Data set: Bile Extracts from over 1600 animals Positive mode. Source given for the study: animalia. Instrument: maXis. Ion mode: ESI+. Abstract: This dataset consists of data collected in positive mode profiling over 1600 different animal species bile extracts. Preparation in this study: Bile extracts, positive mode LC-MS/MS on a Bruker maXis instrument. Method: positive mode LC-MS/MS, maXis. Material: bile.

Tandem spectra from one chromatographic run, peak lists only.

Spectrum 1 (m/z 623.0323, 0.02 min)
289.942:8 331.954:11 351.957:8 353.958:5 393.971:20 413.976:12 415.972:17 455.986:20 475.993:24 477.991:37 540.006:100 541.007:12 558.017:38 623.033:95

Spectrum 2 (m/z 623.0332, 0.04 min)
289.942:7 331.953:11 351.963:7 393.968:19 413.976:12 415.972:12 455.988:18 457.986:5 475.994:18 477.988:35 540.006:94 541.012:9 558.015:30 623.033:100

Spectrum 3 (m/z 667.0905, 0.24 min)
150.016:20 158.968:17 164.030:18 165.985:9 177.025:10 192.998:9 226.953:48 242.926:14 260.019:10 281.992:10 285.985:9 362.932:10 622.024:100 623.021:13

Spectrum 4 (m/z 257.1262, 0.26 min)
102.061:14 104.110:21 125.007:31 146.094:62 150.113:14 169.135:15 184.075:68 189.141:43 195.115:13 196.117:22 197.125:18 211.127:12 213.135:100 214.138:21

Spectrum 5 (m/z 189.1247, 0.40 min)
106.045:7 112.115:6 116.069:7 118.094:19 132.045:6 146.095:7 147.103:11 148.115:100 149.117:8 150.116:6 160.122:8 165.067:6 172.081:9 174.127:10

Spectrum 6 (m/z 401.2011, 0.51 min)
102.063:7 146.091:7 169.098:10 183.070:6 185.091:14 186.125:6 187.109:100 195.082:5 197.092:7 203.109:6 213.079:6 215.136:6 217.122:6 302.135:10

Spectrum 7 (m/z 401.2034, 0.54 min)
185.093:17 187.108:100 188.115:10 189.120:8 195.073:8 197.087:7 201.118:9 215.122:7 217.121:7 227.102:7 267.087:8 268.108:7 302.137:8 312.160:7

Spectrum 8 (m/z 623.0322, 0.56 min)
289.942:8 331.954:9 351.956:7 393.969:24 413.968:15 415.974:12 455.986:18 457.977:8 475.993:22 477.990:37 540.005:99 541.012:10 558.018:32 623.032:100

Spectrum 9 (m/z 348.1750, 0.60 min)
124.048:9 132.100:11 141.106:18 143.117:9 156.106:34 173.128:40 183.113:15 184.097:12 195.146:11 201.126:100 202.127:12 203.154:11 215.116:9 216.098:11

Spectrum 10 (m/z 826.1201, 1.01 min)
188.073:56 189.027:4 189.079:6 190.076:3 203.047:4 205.099:10 244.128:4 374.143:3 511.230:3 540.006:4 621.886:4 622.030:100 623.036:20 623.766:3

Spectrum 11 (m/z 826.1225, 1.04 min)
138.069:2 144.082:4 146.065:2 188.024:4 188.073:59 189.074:10 205.064:4 205.097:17 206.102:2 621.863:3 622.030:100 623.035:15 624.034:3 628.298:4

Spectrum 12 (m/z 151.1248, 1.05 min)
109.078:19 110.066:6 110.087:19 111.100:6 137.097:5 151.123:100

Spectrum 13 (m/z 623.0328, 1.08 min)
289.940:7 331.952:14 351.963:8 393.971:24 413.976:15 415.972:13 455.984:22 457.985:8 475.991:24 477.991:41 540.007:100 541.009:13 558.015:33 623.033:94

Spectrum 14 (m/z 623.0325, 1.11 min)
289.943:8 331.955:17 351.960:9 393.970:27 413.979:20 415.973:16 455.989:22 457.988:6 475.992:24 477.989:43 540.006:100 541.011:11 558.017:35 623.033:100

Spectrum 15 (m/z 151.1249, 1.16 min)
95.056:3 95.077:4 109.077:21 110.083:12 110.101:23 111.107:3 124.099:3 151.126:100

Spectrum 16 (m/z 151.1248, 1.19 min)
97.084:4 109.079:20 110.099:31 121.079:4 151.125:100

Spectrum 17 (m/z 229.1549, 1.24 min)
95.055:7 98.066:7 105.036:10 116.073:100 117.078:16 141.106:12 163.117:13 164.108:27 165.110:8 180.099:14 181.133:23 191.122:9 209.131:25 211.105:10

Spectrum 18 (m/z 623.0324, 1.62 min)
289.941:8 331.951:15 351.962:9 393.969:25 413.974:18 415.969:16 455.988:20 457.980:6 475.993:26 477.989:41 540.006:100 541.007:13 558.017:36 623.033:84

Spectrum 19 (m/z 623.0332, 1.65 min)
287.945:6 289.944:9 331.953:12 351.959:10 393.970:24 413.978:17 415.970:15 455.984:20 475.995:24 477.990:45 540.006:100 541.010:13 558.012:33 623.031:94

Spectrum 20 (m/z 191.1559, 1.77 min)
107.054:7 110.029:5 121.998:4 149.112:11 173.075:4 189.143:5 191.155:100

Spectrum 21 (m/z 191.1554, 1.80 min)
107.039:4 109.947:4 110.064:4 111.095:4 149.119:12 150.116:6 186.098:4 191.156:100

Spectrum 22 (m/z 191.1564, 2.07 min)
110.072:2 149.112:17 150.098:4 150.114:4 163.127:6 173.117:4 189.131:7 191.155:100

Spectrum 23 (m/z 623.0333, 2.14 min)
269.935:7 289.944:6 331.956:14 351.959:10 393.969:22 413.971:14 415.973:15 455.987:18 475.993:27 477.988:40 540.006:100 541.008:10 558.017:36 623.031:93

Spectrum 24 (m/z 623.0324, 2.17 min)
287.950:7 289.943:9 331.953:11 351.956:8 393.971:26 413.974:13 415.971:15 455.988:22 475.991:24 477.989:41 540.006:100 541.011:11 558.016:36 623.031:88

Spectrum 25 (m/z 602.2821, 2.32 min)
127.053:7 145.059:8 155.081:18 183.158:11 212.102:9 226.075:7 229.153:100 230.114:8 230.155:24 269.128:7 286.151:10 286.181:13 299.096:7 311.096:9

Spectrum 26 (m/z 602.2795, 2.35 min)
127.049:9 155.080:19 170.062:8 201.125:9 229.119:20 229.158:100 230.080:9 230.158:14 242.078:9 269.137:8 286.177:34 287.101:10 312.124:8 343.193:9

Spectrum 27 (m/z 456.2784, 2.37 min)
133.067:17 155.078:10 171.080:8 189.084:19 195.089:8 204.071:9 213.083:16 229.130:14 229.158:33 230.113:100 231.084:9 231.105:9 232.115:10 245.114:19

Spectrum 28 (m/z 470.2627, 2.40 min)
113.071:11 127.089:25 147.078:9 155.082:13 185.088:21 187.108:17 198.089:10 203.077:8 221.107:9 229.158:100 230.160:9 242.112:22 243.125:9 467.196:10

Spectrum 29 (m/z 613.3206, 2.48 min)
127.089:6 141.105:11 155.087:8 169.100:12 171.082:7 185.100:7 189.089:7 203.103:100 204.103:7 215.138:24 243.130:10 274.136:8 286.140:16 371.190:24

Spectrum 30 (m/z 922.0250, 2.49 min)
185.093:6 201.127:6 204.087:6 215.116:6 301.071:95 302.085:17 302.143:7 347.149:6 359.037:5 479.225:8 524.218:6 922.030:100

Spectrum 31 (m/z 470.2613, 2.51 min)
113.073:11 141.070:10 155.083:24 157.096:10 183.148:20 185.092:18 187.106:9 198.093:14 215.143:8 229.156:100 230.162:10 242.111:23 244.132:11 245.121:18

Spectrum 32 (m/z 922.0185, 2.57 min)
186.073:5 199.056:4 204.091:5 301.070:100 302.073:20 303.062:7 316.086:5 443.239:4 590.247:4 622.028:6 676.233:4 677.885:5 789.992:5 922.009:52

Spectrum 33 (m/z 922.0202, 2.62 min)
204.091:4 229.158:4 301.069:100 301.983:3 302.070:14 303.073:5 366.133:3 410.218:4 415.194:3 503.116:3 547.282:3 601.223:3 677.979:5 922.019:53

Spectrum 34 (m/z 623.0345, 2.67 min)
289.941:8 331.954:15 351.959:8 393.973:27 413.976:17 415.970:14 455.986:21 457.985:8 475.994:21 477.990:41 540.006:96 541.007:14 558.017:38 623.031:100

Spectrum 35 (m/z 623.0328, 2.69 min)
287.948:7 289.943:8 331.955:15 351.959:10 393.967:24 413.975:15 415.972:16 455.990:19 475.994:28 477.988:38 540.005:100 541.010:13 558.018:34 623.031:92

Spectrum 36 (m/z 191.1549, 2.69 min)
120.086:5 130.066:3 135.048:2 149.111:11 150.116:3 151.116:2 161.109:9 163.110:2 173.126:2 176.116:2 189.081:2 189.106:3 189.141:34 191.154:100

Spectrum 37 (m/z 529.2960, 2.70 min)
143.085:11 147.075:10 155.082:12 171.078:33 203.104:12 215.140:15 229.153:19 231.083:12 260.122:100 261.127:18 263.102:10 302.105:13 302.127:13 527.281:17

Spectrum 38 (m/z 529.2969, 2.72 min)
143.081:12 157.100:9 171.078:27 185.092:9 201.120:15 203.106:20 213.087:10 215.135:14 229.115:9 229.158:20 231.105:9 260.124:100 261.132:10 302.135:13

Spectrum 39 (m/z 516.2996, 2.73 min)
157.096:22 170.065:10 171.081:17 173.131:40 185.096:18 201.125:16 215.136:49 216.100:10 216.141:17 217.121:10 228.134:11 229.155:100 241.127:11 316.182:43

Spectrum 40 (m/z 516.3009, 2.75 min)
153.103:11 155.083:10 171.076:13 173.132:33 185.098:11 187.113:13 201.121:14 203.107:10 215.141:28 226.118:8 229.156:100 230.154:9 231.110:9 316.184:23

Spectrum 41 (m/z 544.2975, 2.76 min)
157.099:10 169.094:9 185.096:23 215.107:13 215.137:100 216.140:12 226.162:10 228.142:8 229.159:40 243.135:11 244.167:9 284.164:9 302.171:27 542.278:8

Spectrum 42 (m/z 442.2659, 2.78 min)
110.076:5 141.105:14 169.099:18 173.094:16 185.095:4 186.125:29 187.110:5 187.131:6 213.088:8 217.099:4 217.125:7 226.154:5 229.153:100 230.160:5

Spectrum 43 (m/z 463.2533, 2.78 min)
120.084:27 176.109:25 177.113:9 187.114:10 189.085:9 201.123:11 203.101:85 215.140:100 216.152:10 217.117:19 221.130:12 233.167:11 235.151:9 339.177:12

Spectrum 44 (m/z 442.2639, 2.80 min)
110.077:10 116.073:8 127.092:17 141.105:20 169.107:8 173.093:21 183.152:8 185.095:12 186.125:22 187.131:8 213.091:12 217.123:11 229.155:100 230.155:16

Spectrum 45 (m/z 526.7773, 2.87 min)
155.086:21 171.050:18 171.078:58 187.109:100 201.122:19 211.113:25 215.143:31 228.137:76 229.149:42 230.108:18 244.131:20 255.140:21 270.147:24 300.152:22

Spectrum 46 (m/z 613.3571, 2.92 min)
155.080:7 173.130:22 174.128:6 183.151:25 184.153:7 201.127:9 203.103:100 204.110:10 211.142:14 215.137:9 229.152:7 240.135:8 316.191:7 413.238:14

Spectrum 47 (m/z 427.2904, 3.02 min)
141.072:5 156.079:6 169.135:9 183.155:7 185.094:5 185.166:8 186.170:5 197.135:9 215.140:100 216.140:13 217.145:7 229.152:17 230.153:6 243.151:5

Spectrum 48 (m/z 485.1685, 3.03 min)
110.079:16 141.069:12 155.088:11 188.076:9 198.090:9 211.143:13 213.096:9 217.105:9 229.152:21 243.174:30 244.172:9 254.023:12 254.077:100 255.088:16

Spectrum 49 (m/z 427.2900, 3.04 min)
110.073:7 156.078:6 169.128:9 171.159:6 173.130:10 183.149:16 185.091:9 185.165:24 187.111:6 197.134:7 215.139:100 216.135:10 229.119:6 229.154:29

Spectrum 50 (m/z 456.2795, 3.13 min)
110.072:7 129.107:5 141.105:18 155.086:5 155.120:12 183.114:10 183.150:12 185.071:4 200.139:47 201.143:8 215.136:4 229.154:100 230.160:12 300.152:4

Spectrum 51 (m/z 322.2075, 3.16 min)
110.075:8 112.089:8 129.106:14 130.065:9 147.115:7 151.128:13 164.129:8 166.059:7 167.087:7 191.123:9 208.141:7 209.129:14 276.208:100 277.214:20

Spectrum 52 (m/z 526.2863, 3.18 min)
157.099:7 183.111:20 183.149:14 185.093:10 201.128:6 211.111:9 215.136:8 229.155:100 230.158:7 298.114:5 298.136:8 316.184:7 317.178:5 349.185:5

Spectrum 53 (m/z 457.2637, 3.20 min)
143.118:100 171.077:14 171.113:32 175.123:19 183.117:11 186.088:14 195.088:10 200.139:23 201.122:12 215.144:17 228.132:14 229.156:100 230.120:11 230.156:22

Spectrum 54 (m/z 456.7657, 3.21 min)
143.121:51 155.120:8 156.077:11 175.120:11 176.122:8 200.143:38 201.127:8 217.129:8 225.163:8 226.132:8 228.132:11 229.152:100 230.163:10 327.204:8

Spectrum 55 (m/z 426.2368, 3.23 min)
110.073:9 120.084:9 159.087:9 169.136:7 183.116:8 183.149:9 185.165:18 211.139:7 213.165:7 215.137:100 226.151:7 229.156:39 312.195:8 328.220:7

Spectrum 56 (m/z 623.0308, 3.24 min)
331.951:14 351.962:9 373.964:7 393.969:23 413.978:16 415.968:16 455.984:20 457.981:9 475.996:26 477.988:39 540.006:100 541.009:14 558.019:32 623.030:96

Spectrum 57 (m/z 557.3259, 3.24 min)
127.090:17 143.120:50 155.082:17 171.109:12 189.090:15 197.120:11 211.110:14 229.156:100 230.145:11 230.163:9 255.139:11 256.137:15 268.146:11 286.170:20

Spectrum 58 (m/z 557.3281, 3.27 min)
143.124:21 155.086:18 171.114:14 185.169:12 187.102:16 201.101:10 211.113:17 215.142:19 217.110:11 227.107:10 229.155:100 286.166:16 311.174:11 343.151:9

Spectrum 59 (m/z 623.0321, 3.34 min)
331.952:11 351.961:9 353.957:8 393.971:26 413.972:15 415.972:17 455.986:20 457.986:7 475.992:22 477.989:39 540.005:100 541.012:14 558.016:34 623.033:98

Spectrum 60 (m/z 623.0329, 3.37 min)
289.947:8 331.956:13 351.957:9 393.968:26 413.977:16 415.974:15 455.987:21 457.984:8 475.995:24 477.990:43 540.007:100 541.006:12 558.017:38 623.032:92
